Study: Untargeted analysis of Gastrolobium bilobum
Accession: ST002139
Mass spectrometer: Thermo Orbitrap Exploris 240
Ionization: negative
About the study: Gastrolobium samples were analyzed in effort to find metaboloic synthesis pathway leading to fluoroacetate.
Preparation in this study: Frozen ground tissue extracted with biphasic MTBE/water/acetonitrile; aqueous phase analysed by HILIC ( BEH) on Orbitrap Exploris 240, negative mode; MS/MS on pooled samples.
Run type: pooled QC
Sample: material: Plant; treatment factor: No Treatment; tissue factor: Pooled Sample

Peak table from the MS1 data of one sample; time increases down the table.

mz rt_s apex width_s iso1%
146.9660 106 1.5e5 4 -
111.0088 106 5.5e4 8 -
278.9302 106 5.4e4 3 -
190.0357 106 3.1e4 6 -
356.0988 107 3.0e5 1 -
354.1408 107 2.3e5 2 -
384.0725 107 1.5e5 1 -
389.1121 107 1.4e5 1 -
391.1250 107 1.1e5 1 -
310.1145 107 1.1e5 2 -
381.0956 107 1.0e5 1 -
220.9596 107 8.8e4 3 -
424.0863 107 8.4e4 1 -
88.0040 107 7.2e4 12 -
181.0718 107 6.4e4 2 -
260.0626 107 6.1e4 1 -
142.0510 107 5.3e4 2 -
100.0405 107 4.4e4 1 -
308.0988 107 4.3e4 1 -
279.0653 107 3.5e4 1 -
296.0987 107 2.1e5 2 -
232.1190 107 1.6e5 3 -
416.8833 107 6.7e4 4 -
237.9497 107 3.6e4 2 -
468.8968 107 3.5e4 2 -
182.8967 107 3.1e4 3 -
136.9097 107 2.8e4 4 -
367.0647 107 2.1e5 2 24
102.9568 107 2.0e5 6 -
129.9758 107 1.6e5 5 -
137.0245 107 1.1e5 2 -
383.0391 107 8.6e4 1 -
342.8774 107 8.1e4 2 -
180.8997 107 7.5e4 5 -
197.9633 107 6.8e4 5 -
173.9575 107 6.6e4 5 -
217.0483 107 4.2e4 2 -
242.9437 107 4.1e4 4 -
75.0088 107 2.9e5 8 -
362.0732 107 2.2e5 1 16
129.0193 107 1.9e5 3 -
235.9537 107 8.7e4 4 -
451.0260 107 6.2e4 1 -
286.9509 107 5.6e4 8 -
322.8931 107 5.6e4 3 -
296.9816 107 5.3e4 4 -
484.8705 107 4.2e4 3 -
367.9068 107 3.9e4 2 -
286.9120 107 3.5e4 4 -
266.9325 107 3.2e4 3 -
330.1196 108 4.0e5 1 -
523.1224 108 3.5e5 2 24
366.0963 108 1.6e5 1 -
601.1391 108 9.8e4 2 -
393.1154 108 9.0e4 2 -
294.9822 108 3.6e4 4 -
288.0853 108 4.0e5 1 -
443.1196 108 3.7e5 1 -
255.0721 108 2.7e5 3 -
356.0728 108 1.5e5 1 -
550.1409 108 1.5e5 2 -
59.0138 108 1.2e5 3 -
351.0559 108 9.4e4 1 -
307.1400 108 6.8e4 1 -
376.1250 108 6.7e4 2 -
236.0049 108 6.2e4 6 -
368.0932 108 5.7e4 1 -
125.8998 108 3.8e4 7 -
188.0565 108 2.7e5 2 -
177.0768 108 4.6e4 2 -
233.0667 108 3.7e4 2 -
187.9418 108 4.1e5 3 -
174.0772 108 4.0e5 2 -
182.0459 108 2.8e5 1 -
229.9373 108 2.0e5 2 -
258.0750 108 1.5e5 1 -
254.0154 108 1.3e5 5 -
305.0126 108 1.3e5 5 -
175.0612 108 1.0e5 2 -
451.0650 108 7.0e4 2 -
285.0943 108 6.3e4 1 -
435.0909 109 4.0e5 1 21
329.0881 109 2.8e5 2 21
375.0935 109 1.6e5 2 -
371.0985 109 1.1e5 2 -
423.0913 109 1.0e5 1 -
227.0589 109 9.7e4 6 -
123.9021 109 9.1e4 8 -
365.0648 109 9.1e4 1 -
399.1000 109 7.8e4 1 -
222.0983 109 7.3e4 1 -
268.1040 109 5.1e4 2 -
513.0337 109 4.9e4 2 -
103.0037 109 3.5e4 2 -
122.9756 109 3.4e4 1 -
325.0931 109 3.2e5 1 -
111.0200 109 1.8e5 1 -
267.1086 109 1.7e5 1 -
397.0755 109 1.4e5 1 -
335.0735 109 1.1e5 1 -
401.1667 109 8.0e4 1 -
393.0805 109 7.3e4 1 -
401.1092 109 5.9e4 2 -
431.0987 109 3.6e4 1 -
218.9862 109 3.5e4 2 -
289.0598 109 2.6e5 1 19
259.0592 109 1.9e5 1 -
218.0670 109 8.1e4 4 -
112.9993 109 7.5e4 12 -
223.0646 109 7.1e4 2 -
177.0405 109 4.5e4 3 -
358.0993 109 4.4e5 2 -
295.1035 109 3.3e5 2 15
142.9818 109 2.6e5 6 -
497.0705 109 1.6e5 2 -
549.0837 109 1.4e5 2 -
233.9300 109 9.0e4 4 -
221.0667 109 8.9e4 2 -
176.9493 109 7.9e4 5 -
503.0784 109 7.8e4 2 -
471.0671 109 7.3e4 1 -
90.0277 109 7.0e4 2 -
571.0647 109 4.9e4 1 -
190.8425 109 4.4e4 16 -
280.9833 109 4.3e4 3 -
229.0017 109 3.9e4 4 -
157.9313 109 3.7e4 2 -
102.0197 109 3.6e4 7 -
409.0964 110 2.3e5 1 -
219.0775 110 1.9e5 1 -
181.0718 110 1.0e5 1 -
187.0613 110 5.8e4 2 -
98.9719 110 2.2e5 9 -
174.9538 110 1.3e5 7 -
210.9692 110 6.7e4 7 -
144.9774 110 2.9e5 9 -
138.8602 110 9.0e4 6 -
342.1315 110 8.5e4 2 -
126.9051 110 6.4e4 11 -
395.1173 110 5.4e4 2 -
224.8036 110 5.0e4 6 -
162.0683 111 2.0e5 2 -
495.1357 111 2.0e5 1 -
340.1247 111 9.5e4 2 -
317.1010 111 9.4e4 2 -
236.0889 111 8.1e4 1 -
254.9057 111 4.7e4 3 -
325.0552 111 3.8e4 2 -
71.0138 111 4.7e5 3 -
383.0597 111 4.5e5 1 -
136.8631 111 3.9e5 7 -
343.0459 111 3.0e5 2 -
400.9095 111 1.8e5 4 -
451.0470 111 1.5e5 1 -
117.0194 111 6.6e4 7 -
519.0345 111 6.0e4 1 -
484.8710 111 4.7e4 2 -
384.8621 111 4.6e4 2 -
344.0991 111 4.3e4 1 -
116.0354 111 4.3e4 2 -
344.1200 111 4.2e4 2 -
59.0138 111 3.9e5 3 -
332.9220 111 2.7e5 4 -
235.9262 111 8.6e4 6 -
157.8720 111 7.2e4 3 -
325.1139 111 4.2e4 4 -
385.1143 111 2.7e5 1 -
326.9036 111 2.5e5 3 -
396.0328 111 2.0e5 1 -
258.9159 111 1.9e5 3 -
208.0616 111 1.5e5 1 -
155.8742 111 9.9e4 3 -
306.9193 111 7.5e4 3 -
163.9858 111 6.1e4 6 -
453.1014 111 5.2e4 1 -
390.8810 111 4.2e4 2 -
327.1299 112 3.3e5 2 -
264.9345 112 2.7e5 3 -
275.0886 112 1.7e5 1 -
104.9539 112 9.5e4 3 -
410.8649 112 8.8e4 4 -
464.0204 112 8.7e4 1 -
462.8785 112 7.9e4 3 -
174.9559 112 7.6e4 2 -
234.8323 112 6.5e4 23 -
297.0828 112 6.3e4 2 -
322.8932 112 6.2e4 2 -
233.9362 112 4.6e4 1 -
371.0987 112 4.5e4 1 -
240.9287 112 4.0e4 2 -
394.8909 112 2.5e5 3 -
129.9758 112 2.2e5 3 -
318.9798 112 1.4e5 13 -
202.0724 112 1.3e5 2 -
212.9792 112 1.3e5 12 -
109.0408 112 1.3e5 1 -
231.0987 112 1.3e5 1 -
244.9855 112 1.2e5 10 -
232.9247 112 1.1e5 2 -
254.9606 112 9.0e4 1 -
278.9304 112 8.2e4 4 -
168.9894 112 8.0e4 9 -
154.9474 112 7.5e4 5 -
194.9887 112 7.2e4 15 -
200.9530 112 5.5e4 8 -
145.0143 112 4.3e4 1 -
300.9118 112 4.0e4 2 -
118.9926 112 3.8e5 11 -
203.0562 112 2.3e5 1 -
219.0147 112 2.0e5 14 -
99.0087 112 1.8e5 2 -
146.9387 112 1.7e5 5 -
344.9791 112 1.4e5 8 -
125.0244 112 1.2e5 2 -
173.9263 112 1.1e5 2 -
267.0723 112 8.7e4 3 -
307.0647 112 8.0e4 2 -
283.1037 112 6.9e4 1 -
201.0382 112 6.5e4 3 -
129.9364 112 6.2e4 5 -
262.9760 112 5.0e4 2 -
73.0295 112 5.0e4 2 -
87.0088 112 3.1e5 3 -
193.0718 112 3.0e5 2 -
191.0198 112 3.0e5 2 -
68.9958 112 2.8e5 8 -
129.0194 112 1.8e5 2 -
299.9193 112 1.4e5 4 -
468.8969 112 1.4e5 3 -
98.9068 112 1.3e5 2 -
237.0253 112 1.2e5 2 -
175.0613 112 8.0e4 3 -
319.9840 112 6.2e4 1 -
272.0632 112 5.8e4 2 -
367.9067 112 5.1e4 3 -
142.0510 112 4.1e4 2 -
220.0827 113 3.3e5 2 12
367.0645 113 2.4e5 1 -
245.0435 113 2.2e5 2 -
245.0778 113 2.0e5 1 -
205.0354 113 1.3e5 1 -
144.9919 113 9.4e4 3 -
256.0827 113 8.9e4 2 -
85.0295 113 8.5e4 2 -
145.0507 113 7.5e4 2 -
103.0037 113 4.7e4 1 -
362.9698 113 3.7e5 12 -
307.0412 113 3.7e5 1 -
281.0619 113 2.6e5 1 -
443.0159 113 2.4e5 1 -
213.0745 113 2.0e5 1 -
172.0616 113 1.8e5 1 -
195.0511 113 1.6e5 1 -
195.0638 113 1.3e5 1 -
137.0244 113 5.9e4 2 -
247.0418 113 5.3e4 2 -
188.8877 113 4.7e4 2 -
222.0982 113 2.0e5 1 -
511.0033 113 1.7e5 1 -
268.1037 113 1.1e5 1 -
536.8842 113 8.0e4 4 -
294.9823 113 4.8e4 4 -
187.8888 113 3.9e4 2 -
187.0975 113 5.6e4 5 -
91.0000 114 3.0e5 4 -
758.8659 114 2.4e5 1 -
201.1244 114 6.4e4 2 -
57.8794 114 4.1e4 2 -
724.8725 114 4.1e5 1 -
690.8784 114 3.0e5 1 -
826.8534 114 1.7e5 1 -
622.8912 114 1.6e5 1 -
860.8467 114 1.3e5 1 -
759.3682 114 8.2e4 1 -
691.3804 114 7.3e4 1 -
50.3251 114 6.0e4 1 -
250.9647 114 4.8e4 1 -
334.0757 115 1.3e5 2 -
346.1255 115 8.6e4 1 -
220.0827 115 4.2e5 1 -
71.0138 115 3.9e5 1 -
249.9639 115 9.6e4 4 -
444.9951 115 8.9e4 2 -
269.0879 115 8.9e4 2 -
251.0150 115 3.9e4 1 -
293.0491 115 4.2e5 3 -
293.1244 115 2.2e5 2 -
160.0615 115 1.6e5 2 -
133.0507 115 1.0e5 2 -
512.9827 115 8.0e4 2 -
234.9837 115 6.1e4 2 -
397.0752 115 6.0e4 2 -
370.9587 115 4.6e4 2 -
262.9765 115 4.5e4 6 -
143.0350 115 4.3e5 2 -
148.0526 115 2.2e5 2 -
187.1088 115 1.2e5 2 -
309.1125 115 7.5e4 1 -
302.9711 115 6.3e4 2 -
72.9932 115 5.0e4 2 -
487.1454 115 5.0e4 1 -
280.1401 115 4.2e4 1 -
142.0510 115 4.0e4 1 -
59.0138 116 4.4e5 2 -
329.0880 116 3.5e5 2 18
275.0385 116 2.8e5 2 -
231.0488 116 2.6e5 2 -
241.0330 116 2.0e5 2 -
305.0182 116 1.7e5 2 -
323.1348 116 1.5e5 2 -
146.0459 116 1.4e5 2 -
172.0615 116 1.3e5 2 -
507.1354 116 1.3e5 2 -
175.0637 116 1.2e5 2 -
309.0206 116 1.2e5 2 -
231.1350 116 1.1e5 1 -
412.1460 116 1.1e5 2 -
188.0565 116 1.1e5 2 -
293.0272 116 1.0e5 1 -
112.9807 116 1.0e5 3 -
357.1402 116 8.4e4 1 -
177.0405 116 8.3e4 2 -
195.0332 116 8.2e4 2 -
205.0718 116 7.9e4 2 -
219.0511 116 7.8e4 2 -
377.0079 116 7.5e4 2 -
177.0769 116 7.3e4 1 -
223.0611 116 6.9e4 2 -
144.0666 116 6.7e4 2 -
265.0929 116 6.6e4 1 -
341.1089 116 6.1e4 2 -
196.0228 116 5.6e4 1 -
223.0459 116 4.2e4 4 -
387.1141 116 3.3e4 1 -
229.0330 116 2.9e4 2 -
71.0139 116 4.5e5 1 -
371.1197 116 2.9e5 2 17
325.1142 116 2.1e5 2 -
128.0353 116 1.4e5 2 -
145.0142 116 1.2e5 2 -
204.0878 116 8.9e4 2 -
368.9614 116 6.8e4 2 -
439.1073 116 5.2e4 2 -
85.0295 116 4.7e4 3 -
205.0352 116 4.5e4 3 -
125.0244 116 4.1e4 2 -
580.9701 116 4.1e4 2 -
187.0225 116 3.4e4 1 -
444.9735 116 3.2e4 3 -
102.0196 116 2.8e4 3 -
255.0722 116 3.4e5 2 12
97.0119 116 1.2e5 2 -
307.0648 116 1.0e5 2 -
253.0930 116 8.5e4 1 -
232.9866 116 8.4e4 2 -
381.1037 116 7.6e4 2 -
84.9907 116 6.2e4 8 -
144.9919 116 5.5e4 5 -
221.0665 116 5.3e4 3 -
229.0483 116 2.3e5 2 -
106.0227 116 6.6e4 5 -
132.8678 117 4.0e5 1 -
243.0509 117 2.9e5 1 -
285.0828 117 2.7e5 2 15
215.0328 117 2.5e5 3 -
323.0596 117 1.9e5 3 -
315.0935 117 1.8e5 2 -
245.0434 117 1.4e5 2 -
318.9800 117 9.4e4 9 -
308.9817 117 8.1e4 3 -
359.1193 117 7.5e4 2 -
242.0518 117 6.7e4 3 -
272.0624 117 6.3e4 1 -
376.9691 117 5.9e4 4 -
187.0360 117 3.4e4 6 -
217.1194 117 1.9e5 1 -
116.9286 117 5.1e4 6 -
189.0405 117 3.0e5 3 -
171.0299 117 1.2e5 4 -
240.9943 117 8.5e4 3 -
257.0279 117 5.9e4 3 -
261.0592 117 4.8e4 4 -
163.9859 117 4.6e4 4 -
503.8816 117 4.4e4 2 -
173.0065 117 3.1e5 4 -
433.1562 117 9.5e4 1 -
138.8602 117 5.6e4 2 -
425.0916 117 5.0e4 4 -
397.0963 118 3.4e5 1 -
283.1035 118 2.0e5 1 -
411.1122 118 2.0e5 1 -
389.1305 118 1.8e5 1 -
394.8907 118 1.6e5 4 -
346.0991 118 1.6e5 1 -
319.0802 118 1.5e5 1 -
308.0986 118 1.0e5 1 -
403.1459 118 6.7e4 1 -
447.1721 118 6.0e4 1 -
238.9316 118 4.8e4 4 -
462.8782 118 4.5e4 4 -
